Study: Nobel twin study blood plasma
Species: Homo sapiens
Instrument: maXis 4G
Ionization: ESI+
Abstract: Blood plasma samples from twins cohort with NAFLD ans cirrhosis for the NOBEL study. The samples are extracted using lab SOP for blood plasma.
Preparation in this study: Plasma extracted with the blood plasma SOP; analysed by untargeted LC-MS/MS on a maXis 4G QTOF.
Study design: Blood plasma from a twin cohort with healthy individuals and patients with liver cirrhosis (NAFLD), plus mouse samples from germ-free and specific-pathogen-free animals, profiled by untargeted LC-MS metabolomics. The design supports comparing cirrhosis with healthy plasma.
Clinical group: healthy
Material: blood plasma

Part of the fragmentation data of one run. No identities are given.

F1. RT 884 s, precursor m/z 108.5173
mass:88.0035; ab:100
mass:87.0049; ab:91
mass:98.0143; ab:91
mass:96.0086; ab:79
mass:106.0136; ab:63
mass:97.0098; ab:63
mass:107.0172; ab:32
mass:78.9994; ab:27
mass:77.9982; ab:24
mass:74.9990; ab:23
mass:94.0282; ab:22
mass:83.9959; ab:16
mass:105.0139; ab:14
mass:94.0085; ab:13
mass:89.9046; ab:13
mass:90.0084; ab:13
mass:94.9994; ab:13
mass:95.0578; ab:12

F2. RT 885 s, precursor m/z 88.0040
mass:88.0032; ab:100
mass:74.9969; ab:29
mass:78.9981; ab:20
mass:76.9986; ab:14
mass:76.9315; ab:13
mass:77.9972; ab:13
mass:75.9091; ab:11
mass:84.0036; ab:9
mass:81.9263; ab:7

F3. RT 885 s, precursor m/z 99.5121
mass:97.0095; ab:100
mass:88.0043; ab:50
mass:98.0070; ab:19
mass:78.9989; ab:13
mass:89.0016; ab:9
mass:87.0046; ab:7

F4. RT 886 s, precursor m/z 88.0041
mass:86.0062; ab:100
mass:88.0034; ab:81
mass:78.9998; ab:71
mass:76.9322; ab:36

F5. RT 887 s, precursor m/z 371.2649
mass:371.2646; ab:100
mass:264.2695; ab:14
mass:258.0382; ab:13
mass:180.9550; ab:13
mass:118.9210; ab:9
mass:124.0931; ab:9
mass:216.9833; ab:9
mass:331.8195; ab:9
mass:282.8071; ab:8
mass:239.1437; ab:7
mass:79.0553; ab:6
mass:248.1278; ab:6
mass:247.1749; ab:6
mass:362.2584; ab:6
mass:367.8387; ab:6
mass:238.9115; ab:6
mass:95.0853; ab:6
mass:252.1432; ab:6

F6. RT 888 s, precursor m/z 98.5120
mass:87.0041; ab:100
mass:96.0090; ab:88
mass:97.0094; ab:29
mass:88.0034; ab:13
mass:77.9989; ab:13

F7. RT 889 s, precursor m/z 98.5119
mass:87.0039; ab:100
mass:96.0093; ab:68
mass:77.9991; ab:22
mass:97.0086; ab:20
mass:88.0037; ab:11
mass:78.9991; ab:5
mass:82.9970; ab:4

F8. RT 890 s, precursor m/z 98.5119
mass:87.0037; ab:100
mass:96.0092; ab:70
mass:77.9986; ab:15
mass:97.0087; ab:6
mass:90.9459; ab:4

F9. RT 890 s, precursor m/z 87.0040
mass:87.0051; ab:100
mass:77.9954; ab:20
mass:85.0066; ab:19
mass:79.0178; ab:15

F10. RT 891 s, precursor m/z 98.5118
mass:87.0038; ab:100
mass:96.0091; ab:80
mass:77.9991; ab:18
mass:97.0089; ab:7
mass:88.0034; ab:6

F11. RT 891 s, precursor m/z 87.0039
mass:87.0034; ab:100
mass:77.0003; ab:83
mass:77.9981; ab:40
mass:85.0225; ab:26
mass:77.0148; ab:18
mass:84.0109; ab:14
mass:81.9354; ab:11
mass:85.0908; ab:5

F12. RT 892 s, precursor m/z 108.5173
mass:87.0040; ab:100
mass:96.0090; ab:78
mass:77.9988; ab:16
mass:105.0146; ab:10
mass:86.0065; ab:9
mass:95.0109; ab:7
mass:82.9960; ab:6

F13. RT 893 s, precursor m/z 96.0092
mass:86.0063; ab:100
mass:77.0006; ab:32
mass:96.0084; ab:20
mass:88.0046; ab:11
mass:92.9988; ab:10
mass:82.0163; ab:10
mass:94.0157; ab:10

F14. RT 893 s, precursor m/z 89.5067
mass:87.0041; ab:100
mass:77.9986; ab:15

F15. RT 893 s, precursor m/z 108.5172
mass:87.0039; ab:100
mass:96.0093; ab:71
mass:77.9984; ab:20
mass:86.0066; ab:7
mass:105.0145; ab:7
mass:82.9961; ab:4
mass:95.0112; ab:4

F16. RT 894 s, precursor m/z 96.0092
mass:86.0061; ab:100
mass:96.0083; ab:83
mass:87.0036; ab:46
mass:77.0023; ab:32
mass:83.0172; ab:28
mass:77.9982; ab:27
mass:86.9595; ab:24
mass:93.0182; ab:17
mass:85.0065; ab:14
mass:84.9613; ab:14
mass:81.9961; ab:12
mass:86.0377; ab:9
mass:90.9447; ab:6

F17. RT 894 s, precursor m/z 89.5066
mass:87.0039; ab:100
mass:77.9985; ab:13

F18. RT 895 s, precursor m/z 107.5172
mass:87.0035; ab:100
mass:86.0060; ab:79
mass:95.0116; ab:59
mass:96.0098; ab:38
mass:93.0187; ab:10
mass:88.9302; ab:10
mass:76.9998; ab:10
mass:98.0151; ab:9
mass:78.0004; ab:7
mass:89.9393; ab:7
mass:85.0048; ab:5
mass:105.0401; ab:5
mass:82.9963; ab:4
mass:89.9650; ab:4
mass:99.0126; ab:4
mass:105.0175; ab:4

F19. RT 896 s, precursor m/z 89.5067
mass:87.0038; ab:100
mass:77.9984; ab:15
mass:82.9968; ab:4

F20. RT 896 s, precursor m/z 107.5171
mass:87.0037; ab:100
mass:86.0059; ab:91
mass:95.0119; ab:62
mass:96.0088; ab:37
mass:77.0001; ab:26
mass:88.9313; ab:26
mass:90.9039; ab:15
mass:82.9984; ab:14
mass:77.9973; ab:11
mass:96.1323; ab:10
mass:104.0170; ab:10
mass:105.0143; ab:8
mass:105.0413; ab:7
mass:98.0162; ab:7
mass:81.9977; ab:7
mass:75.9478; ab:7
mass:89.9422; ab:6
mass:96.9395; ab:6

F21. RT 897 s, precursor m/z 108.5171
mass:87.0038; ab:100
mass:96.0091; ab:63
mass:77.9986; ab:17
mass:86.0065; ab:6
mass:82.9964; ab:6
mass:105.0141; ab:4

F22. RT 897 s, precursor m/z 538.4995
mass:507.4992; ab:100
mass:498.4904; ab:63
mass:507.9943; ab:38
mass:336.7999; ab:24
mass:519.5051; ab:23
mass:447.2536; ab:22
mass:448.7597; ab:22
mass:250.9040; ab:21
mass:275.3146; ab:21
mass:338.8398; ab:21
mass:406.8599; ab:21
mass:410.8427; ab:19
mass:172.8620; ab:18
mass:502.1377; ab:17
mass:272.9013; ab:17
mass:212.9157; ab:17
mass:454.9119; ab:17
mass:455.8534; ab:16

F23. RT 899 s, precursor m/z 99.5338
mass:87.0040; ab:100
mass:96.0091; ab:26
mass:77.9984; ab:24
mass:88.0040; ab:5
mass:81.9379; ab:4
mass:97.0085; ab:4

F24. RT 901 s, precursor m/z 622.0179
mass:540.0120; ab:100
mass:477.9865; ab:26
mass:558.0150; ab:21
mass:542.0198; ab:21
mass:415.9786; ab:20
mass:475.9888; ab:19
mass:520.0021; ab:18
mass:351.9662; ab:17
mass:455.9893; ab:13
mass:557.4612; ab:12
mass:392.0155; ab:12
mass:391.9642; ab:12
mass:263.0175; ab:12
mass:413.9802; ab:11
mass:572.9840; ab:11
mass:353.8402; ab:10
mass:440.2060; ab:10
mass:541.0052; ab:10
